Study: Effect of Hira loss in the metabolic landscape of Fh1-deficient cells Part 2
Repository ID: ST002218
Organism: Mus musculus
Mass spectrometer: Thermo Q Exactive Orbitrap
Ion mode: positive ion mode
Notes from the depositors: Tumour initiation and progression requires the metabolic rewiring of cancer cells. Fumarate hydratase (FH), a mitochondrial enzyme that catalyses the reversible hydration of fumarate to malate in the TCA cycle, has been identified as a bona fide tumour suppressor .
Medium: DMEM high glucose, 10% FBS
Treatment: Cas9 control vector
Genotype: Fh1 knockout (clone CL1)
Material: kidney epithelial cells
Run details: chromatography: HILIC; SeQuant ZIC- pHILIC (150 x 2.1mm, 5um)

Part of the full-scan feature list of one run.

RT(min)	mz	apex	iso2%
4.92	384.221	1.3e5	-
4.94	105.037	3.4e5	-
4.94	476.059	3.1e5	-
4.94	105.000	2.3e5	-
4.94	445.666	2.0e5	-
4.94	425.137	1.5e5	-
4.94	158.096	1.5e5	-
4.94	550.709	1.5e5	-
4.94	108.081	1.2e5	-
4.94	194.098	1.2e5	-
4.96	79.021	1.1e6	-
4.96	151.055	6.4e5	-
4.96	339.621	5.9e5	-
4.96	656.252	5.2e5	-
4.96	102.037	4.9e5	-
4.96	133.027	4.2e5	-
4.96	133.036	3.4e5	-
4.96	478.056	3.3e5	-
4.96	194.022	3.2e5	-
4.96	275.103	2.9e5	-
4.96	552.283	2.9e5	-
4.96	212.081	2.0e5	-
4.96	377.174	1.8e5	-
4.96	399.600	1.7e5	-
4.96	105.052	1.5e5	-
4.96	212.012	1.5e5	-
4.96	221.113	1.4e5	-
4.96	133.075	1.3e5	-
4.96	438.151	1.3e5	-
4.96	109.076	1.2e5	-
4.98	361.146	1.1e6	-
4.98	235.080	7.1e5	-
4.98	150.066	6.1e5	-
4.98	461.138	3.3e5	-
4.98	133.028	3.3e5	-
4.98	405.110	3.0e5	-
4.98	212.109	2.3e5	-
4.98	133.038	1.9e5	-
4.98	74.060	1.8e5	-
4.98	425.178	1.5e5	-
4.98	477.310	1.4e5	-
4.98	73.065	1.2e5	-
4.98	288.225	1.2e5	-
4.98	556.441	1.2e5	-
4.98	506.205	1.1e5	-
5.00	102.128	1.2e6	-
5.00	388.190	8.0e5	-
5.00	446.168	6.7e5	-
5.00	532.268	5.0e5	-
5.00	150.076	4.9e5	-
5.00	151.064	4.5e5	-
5.00	150.006	3.8e5	-
5.00	462.227	2.0e5	-
5.00	401.247	2.0e5	-
5.00	252.048	1.6e5	-
5.00	133.047	1.5e5	-
5.00	118.032	1.3e5	-
5.00	212.008	1.2e5	-
5.00	372.232	1.2e5	-
5.00	396.168	1.1e5	-
5.02	382.200	4.3e5	-
5.02	496.221	1.6e5	-
5.02	191.128	1.6e5	-
5.02	380.173	1.5e5	-
5.02	246.108	1.2e5	-
5.02	306.181	1.2e5	-
5.02	150.112	1.1e5	-
5.04	150.010	1.5e5	-
5.06	98.984	5.1e5	-
5.06	205.082	2.0e5	-
5.06	480.053	1.3e5	-
5.06	212.178	1.3e5	-
5.06	361.222	1.2e5	-
5.11	136.043	1.2e5	-
5.13	119.016	2.8e5	-
5.15	329.159	1.2e5	-
5.17	186.221	1.2e5	-
5.17	392.287	1.2e5	-
5.19	177.069	7.9e5	-
5.19	177.054	1.3e5	-
5.19	183.102	1.1e5	-
5.21	417.188	5.0e5	-
5.21	205.107	3.5e5	-
5.21	460.149	3.4e5	-
5.21	188.061	2.4e5	-
5.21	243.053	2.4e5	-
5.21	212.081	2.1e5	-
5.21	170.117	1.9e5	-
5.21	375.203	1.3e5	-
5.21	250.064	1.2e5	-
5.21	185.129	1.2e5	-
5.21	189.067	1.1e5	-
5.23	146.060	1.1e6	-
5.23	227.079	6.9e5	-
5.23	438.166	1.9e5	-
5.23	143.073	1.7e5	-
5.23	587.307	1.4e5	-
5.23	160.076	1.3e5	-
5.23	418.180	1.1e5	-
5.25	409.187	1.0e6	-
5.25	118.065	5.1e5	-
5.25	157.061	3.4e5	-
5.25	206.095	2.8e5	-
5.25	431.169	2.2e5	-
5.25	138.055	1.7e5	-
5.25	212.061	1.2e5	-
5.25	168.069	1.1e5	-
5.28	132.081	6.7e5	-
5.28	144.081	5.6e5	-
5.28	221.092	4.2e5	-
5.28	130.065	3.9e5	-
5.28	170.060	2.6e5	-
5.28	443.229	2.6e5	-
5.28	199.105	2.1e5	-
5.28	157.076	2.1e5	-
5.28	175.086	1.9e5	-
5.28	219.076	1.9e5	-
5.28	222.097	1.2e5	-
5.28	158.084	1.1e5	-
5.30	246.124	2.2e5	-
5.30	218.092	1.3e5	-
5.30	452.656	1.2e5	-
5.32	216.066	2.7e5	-
5.34	249.061	4.5e5	-
5.34	257.124	2.4e5	-
5.34	212.064	2.0e5	-
5.34	398.174	1.6e5	-
5.34	205.111	1.3e5	-
5.36	223.108	8.0e5	-
5.36	98.984	6.0e5	-
5.38	111.055	1.9e5	-
5.40	88.076	5.9e5	-
5.40	671.236	1.2e5	-
5.42	401.195	1.5e5	-
5.44	139.050	3.4e5	-
5.44	204.134	2.6e5	-
5.44	405.200	1.7e5	-
5.44	134.081	1.5e5	-
5.48	134.118	3.5e5	-
5.51	114.091	1.1e6	-
5.51	98.984	5.5e5	-
5.51	342.202	2.2e5	-
5.51	427.154	1.8e5	-
5.51	205.118	1.4e5	-
5.51	125.107	1.2e5	-
5.53	79.021	1.0e6	-
5.53	102.128	9.9e5	-
5.53	210.134	2.1e5	-
5.53	127.087	1.6e5	-
5.53	266.075	1.3e5	-
5.55	228.098	2.3e5	-
5.55	158.081	1.6e5	-
5.55	486.281	1.3e5	-
5.55	276.119	1.2e5	-
5.57	258.108	1.6e5	-
5.57	477.163	1.4e5	-
5.59	315.158	7.1e5	-
5.59	112.051	3.3e5	-
5.61	182.048	3.8e5	-
5.65	194.048	5.8e5	-
5.68	88.076	5.7e5	-
5.68	112.087	1.4e5	-
5.68	163.053	1.2e5	-
5.70	204.087	2.4e5	-
5.70	212.078	1.1e5	-
5.74	147.076	1.2e5	-
5.76	79.021	1.0e6	-
5.78	212.009	1.4e5	-
5.80	157.170	2.7e5	-
5.80	758.568	1.1e5	-
5.82	98.984	4.9e5	-
5.82	430.254	2.5e5	-
5.82	760.582	1.2e5	-
5.84	227.114	1.9e5	-
5.84	203.139	1.4e5	-
5.84	212.178	1.4e5	-
5.87	357.221	3.7e5	-
5.87	212.127	2.6e5	-
5.87	224.113	1.8e5	-
5.87	212.180	1.5e5	-
5.87	212.076	1.4e5	-
5.87	246.133	1.4e5	-
5.87	322.187	1.3e5	-
5.87	455.167	1.3e5	-
5.87	229.126	1.1e5	-
5.87	118.071	1.1e5	-
5.89	166.072	7.6e5	-
5.89	500.296	7.2e5	-
5.89	444.087	3.9e5	-
5.89	520.311	3.5e5	-
5.89	244.079	3.1e5	-
5.89	448.081	1.4e5	-
5.89	162.112	1.1e5	-
5.91	136.076	8.0e5	-
5.91	118.082	6.0e5	-
5.91	119.083	2.8e5	-
5.91	329.174	2.7e5	-
5.91	261.144	1.6e5	-
5.91	209.069	1.5e5	-
5.93	196.080	3.0e5	-
5.93	377.195	1.6e5	-
5.95	79.021	1.1e6	-
5.95	228.123	7.3e5	-
5.95	446.084	3.8e5	-
5.95	136.022	3.7e5	-
5.95	118.071	2.0e5	-
5.97	96.081	4.2e5	-
5.97	188.054	2.5e5	-
5.97	97.040	2.1e5	-
5.97	80.049	1.6e5	-
5.97	128.071	1.5e5	-
5.97	357.202	1.1e5	-
5.99	130.159	6.6e5	-
5.99	464.249	3.4e5	-
5.99	352.171	1.2e5	-
5.99	154.086	1.2e5	-
5.99	172.110	1.1e5	-
6.01	130.086	9.0e5	-
6.01	162.050	2.6e5	-
6.01	468.162	2.3e5	-
6.01	422.238	1.9e5	-
6.01	177.087	1.6e5	-
6.01	358.233	1.1e5	-
6.03	257.074	5.4e5	-
6.03	193.095	5.2e5	-
6.03	410.184	1.7e5	-
6.03	116.107	1.4e5	-
6.03	319.054	1.1e5	-
6.05	102.128	1.1e6	-
6.05	146.165	4.2e5	-
6.05	126.131	2.6e5	-
6.08	167.163	7.0e5	-
6.08	422.184	2.6e5	-
6.08	270.148	2.2e5	-
6.08	373.138	1.5e5	-
6.08	389.257	1.3e5	-
6.08	144.102	1.1e5	-
6.10	118.092	5.9e5	-
6.10	118.094	3.0e5	-
6.10	212.080	2.2e5	-
6.10	172.096	1.9e5	-
6.10	79.125	1.6e5	-
6.10	318.155	1.1e5	-
6.12	125.130	1.1e6	-
6.12	212.064	1.6e5	-
6.14	118.090	5.0e5	-
6.14	88.076	4.8e5	-
6.14	174.149	2.5e5	-
6.14	126.141	2.3e5	-
6.14	109.076	2.0e5	-
6.14	202.180	1.2e5	-
6.16	126.132	2.5e5	-
6.16	212.112	1.3e5	-
6.16	126.144	1.2e5	-
6.16	565.123	1.1e5	-
6.18	394.189	2.8e5	-
6.18	126.132	2.3e5	-
6.18	170.100	1.8e5	-
6.18	212.182	1.4e5	-
6.18	288.225	1.1e5	-
6.20	364.268	6.1e5	-
6.20	98.984	5.3e5	-
6.20	505.221	2.4e5	-
6.20	384.180	2.2e5	-
6.20	472.299	1.2e5	-
6.20	477.309	1.1e5	-
6.22	244.094	5.2e5	-
6.22	508.347	2.1e5	-
6.22	191.111	1.8e5	-
6.22	528.361	1.6e5	-
6.22	308.091	1.6e5	-
6.22	103.125	1.5e5	-
6.22	452.137	1.4e5	-
6.22	185.128	1.2e5	-
6.22	127.050	1.1e5	-
6.24	79.021	1.2e6	-
6.24	195.088	4.2e5	-
6.24	381.179	3.0e5	-
6.24	160.097	2.5e5	-
6.24	171.090	2.4e5	-
6.24	342.202	1.9e5	-
6.24	421.200	1.8e5	-
6.24	212.010	1.5e5	-
6.24	143.081	1.2e5	-
6.24	732.552	1.1e5	-
6.24	305.159	1.1e5	-
6.26	70.065	3.2e5	-
6.26	454.134	1.3e5	-
6.29	125.071	2.2e5	-
6.29	550.708	1.4e5	-
6.31	212.109	1.7e5	-
6.33	70.065	8.9e5	-
6.33	147.076	1.6e5	-
6.33	174.095	1.5e5	-
6.35	117.068	2.7e5	-
6.37	102.128	1.0e6	-
6.37	88.076	4.8e5	-
6.37	163.053	3.6e5	-
6.37	115.076	1.1e5	-
6.37	384.221	1.1e5	-
6.39	192.074	4.4e5	-
6.39	116.055	2.1e5	-
6.39	122.096	1.4e5	-
6.43	131.081	1.1e6	-
6.43	116.066	9.5e5	-
6.43	116.065	5.9e5	-
6.43	152.071	1.5e5	-
6.45	116.058	5.8e5	-
6.45	427.154	1.3e5	-
6.47	116.074	8.5e5	-
6.47	116.062	3.4e5	-
6.47	116.082	2.9e5	-
6.50	90.091	7.8e5	-
6.52	344.034	1.8e5	-
6.52	428.239	1.2e5	-
6.54	518.296	4.7e5	-
6.54	160.034	2.3e5	-
6.54	212.109	1.5e5	-
6.56	116.083	6.1e5	-
6.56	88.076	5.8e5	-
6.56	498.281	5.2e5	-
6.56	309.148	4.9e5	-
6.56	116.106	4.4e5	-
6.56	98.983	3.6e5	-
6.56	156.102	1.9e5	-
6.56	300.201	1.9e5	-
6.56	101.071	1.8e5	-
6.56	343.186	1.2e5	-
6.58	116.075	1.2e6	86
6.58	442.071	7.5e5	-
6.58	354.202	6.6e5	-
6.58	444.068	6.3e5	41
6.58	116.037	5.7e5	-
6.58	231.134	3.1e5	-
6.58	288.203	2.6e5	-
6.58	371.122	1.7e5	-
6.58	608.384	1.6e5	-
6.60	116.056	4.7e5	-
6.60	138.053	2.0e5	-
6.60	519.299	1.6e5	-
6.60	218.113	1.3e5	-
6.60	549.070	1.1e5	-
6.62	282.119	6.6e5	-
6.62	462.233	2.1e5	-
6.62	329.153	1.6e5	-
6.62	210.170	1.1e5	-
6.64	116.084	5.9e5	-
6.66	88.076	5.1e5	-
6.66	394.352	1.4e5	-
6.66	71.069	1.3e5	-
6.66	306.181	1.1e5	-
6.68	547.072	1.4e5	-
6.71	335.985	1.2e5	-
6.73	117.068	4.6e5	-
6.73	116.036	3.4e5	-
6.73	264.124	1.1e5	-
6.73	355.205	1.1e5	-
6.75	116.059	4.1e5	-
6.75	116.085	3.7e5	-
6.77	88.076	5.2e5	-
6.77	111.067	3.1e5	-
6.77	283.123	1.2e5	-
6.85	118.123	4.5e5	-
6.85	113.107	1.1e5	-
6.87	100.112	1.8e5	-
6.92	342.202	2.5e5	-
6.92	332.185	2.2e5	-
6.92	212.128	1.5e5	-
6.92	486.281	1.2e5	-
6.94	134.081	9.2e5	95
6.94	98.984	5.5e5	-
6.94	150.058	1.4e5	-
6.96	146.081	8.6e5	-
6.98	127.087	1.6e5	-
6.98	425.214	1.2e5	-
7.02	250.988	1.2e5	-
7.04	401.195	2.3e5	-
7.04	322.154	1.3e5	-
7.06	382.200	2.9e5	-
7.06	405.200	1.4e5	-
7.06	212.182	1.1e5	-
7.09	423.183	1.1e6	10
7.09	122.081	6.8e5	-
7.09	128.071	3.4e5	-
7.09	292.035	3.1e5	-
7.09	414.190	1.2e5	-
7.11	88.076	5.2e5	-
7.11	298.097	3.8e5	-
7.13	315.158	7.6e5	-
7.13	147.044	2.3e5	-
7.15	150.112	1.2e5	-
7.15	185.128	1.1e5	-
7.17	189.123	4.3e5	-
7.17	339.621	2.5e5	-
7.17	280.165	1.4e5	-
7.17	212.073	1.3e5	-
7.17	384.221	1.3e5	-
7.17	447.160	1.1e5	-
7.19	180.159	1.1e5	-
7.19	225.123	1.1e5	-
